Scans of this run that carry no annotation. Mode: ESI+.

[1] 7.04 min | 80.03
(76.999,100)

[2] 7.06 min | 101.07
(83.050,100)
(89.002,12)
(90.001,7)
(98.008,7)
(101.071,14)

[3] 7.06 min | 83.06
(82.613,3)
(83.050,72)
(83.061,100)
(83.086,14)

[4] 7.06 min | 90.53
(79.000,5)
(79.018,7)
(84.946,6)
(88.005,100)

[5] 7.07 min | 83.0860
(83.017,5)
(83.050,76)
(83.061,100)
(83.086,20)

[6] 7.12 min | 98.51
(77.999,25)
(81.070,31)
(86.004,7)
(87.004,100)
(90.948,13)

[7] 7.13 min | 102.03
(75.095,4)
(79.018,100)
(84.053,12)
(88.024,39)
(90.001,9)

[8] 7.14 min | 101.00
(83.050,100)
(89.002,26)
(98.008,8)
(101.004,5)

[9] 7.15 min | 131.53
(86.097,10)
(88.005,100)
(90.904,12)
(97.010,45)
(115.964,18)
(121.966,43)

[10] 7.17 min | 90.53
(84.946,5)
(88.005,100)

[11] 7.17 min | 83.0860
(83.017,5)
(83.021,3)
(83.050,37)
(83.061,100)
(83.086,11)

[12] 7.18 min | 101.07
(83.050,100)
(89.002,12)
(101.071,24)

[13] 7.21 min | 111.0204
(88.005,100)
(97.010,33)

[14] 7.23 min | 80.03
(78.493,100)

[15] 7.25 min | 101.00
(83.050,100)
(89.002,17)
(98.008,8)

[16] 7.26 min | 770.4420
(105.034,100)
(122.097,4)
(135.117,11)
(359.200,12)
(377.211,47)

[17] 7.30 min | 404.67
(95.050,5)
(105.034,100)
(344.100,71)
(387.107,11)

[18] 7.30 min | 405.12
(105.034,21)
(304.069,2)
(333.095,2)
(344.100,32)
(387.106,6)
(405.116,100)

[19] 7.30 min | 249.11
(105.034,84)
(161.096,14)
(226.093,52)
(235.098,100)

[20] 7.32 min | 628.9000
(86.097,4)
(100.112,34)
(182.118,8)
(210.149,41)
(224.164,18)
(445.790,4)
(474.301,11)
(522.332,23)
(536.843,21)
(537.345,5)
(541.835,4)
(550.841,100)
(551.343,24)
(558.855,11)
(563.850,19)
(565.338,8)
(572.853,34)
(597.884,33)
(598.379,10)
(606.887,20)
(607.389,8)
(610.888,4)
(619.895,15)
(628.900,15)

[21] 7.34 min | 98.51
(77.999,20)
(79.055,5)
(81.070,35)
(87.005,100)
(90.948,13)

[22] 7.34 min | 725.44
(326.095,29)
(327.098,56)
(328.093,100)
(329.095,53)

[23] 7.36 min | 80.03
(80.021,29)
(80.025,100)
(80.050,15)

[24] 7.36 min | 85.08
(84.960,20)
(85.029,21)
(85.040,22)
(85.065,49)
(85.076,100)

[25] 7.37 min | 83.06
(77.092,2)
(83.061,100)

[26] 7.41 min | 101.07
(83.050,100)
(89.002,19)
(98.008,8)
(101.071,27)

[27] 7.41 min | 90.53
(79.000,4)
(84.946,7)
(88.005,100)

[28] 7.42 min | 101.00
(83.050,100)
(89.002,27)
(98.008,12)

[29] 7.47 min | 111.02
(78.999,5)
(88.005,100)
(97.010,34)

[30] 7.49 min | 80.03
(80.021,31)
(80.025,100)
(80.050,15)

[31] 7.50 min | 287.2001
(95.050,3)
(95.086,7)
(107.086,5)
(121.101,5)
(123.081,19)
(135.080,8)
(135.117,13)
(139.075,3)
(145.101,4)
(157.101,4)
(163.112,11)
(181.122,19)
(191.143,62)
(199.111,4)
(205.158,6)
(217.122,4)
(269.189,3)
(287.200,100)

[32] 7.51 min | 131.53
(86.097,26)
(88.005,56)
(97.010,6)
(103.956,12)
(115.964,27)
(121.966,100)

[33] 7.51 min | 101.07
(83.050,100)
(89.002,24)
(90.001,7)
(98.008,8)
(101.071,32)

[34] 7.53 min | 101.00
(83.050,100)
(89.002,50)
(90.001,4)
(98.007,18)

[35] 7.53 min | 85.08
(84.960,4)
(85.029,9)
(85.040,18)
(85.065,17)
(85.077,100)

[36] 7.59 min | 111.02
(88.005,100)
(97.010,34)

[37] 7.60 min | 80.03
(80.021,30)
(80.025,100)
(80.050,16)

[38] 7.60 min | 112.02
(88.005,6)
(89.002,100)
(98.008,36)

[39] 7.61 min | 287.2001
(81.070,3)
(95.049,4)
(95.086,7)
(107.086,5)
(121.101,6)
(123.081,19)
(135.080,8)
(135.117,15)
(145.101,4)
(163.111,11)
(181.122,17)
(191.143,62)
(199.112,3)
(205.158,4)
(217.122,4)
(287.200,100)

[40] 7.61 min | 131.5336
(86.097,20)
(88.005,87)
(89.941,5)
(90.904,27)
(97.010,33)
(103.956,9)
(104.893,5)
(115.964,19)
(121.966,100)

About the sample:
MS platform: Q Exactive
Preparation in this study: 137 standards mixed equimolar at 10 uM, serial 1:10 dilutions to 100 pM; analysed on a Q Exactive, injected in triplicate on different days.
Dose: 10 uM
Method: Q Exactive
Material: mixture of 137 standard compounds
Run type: standard
Title: 137 Standarts QE No Background
MassIVE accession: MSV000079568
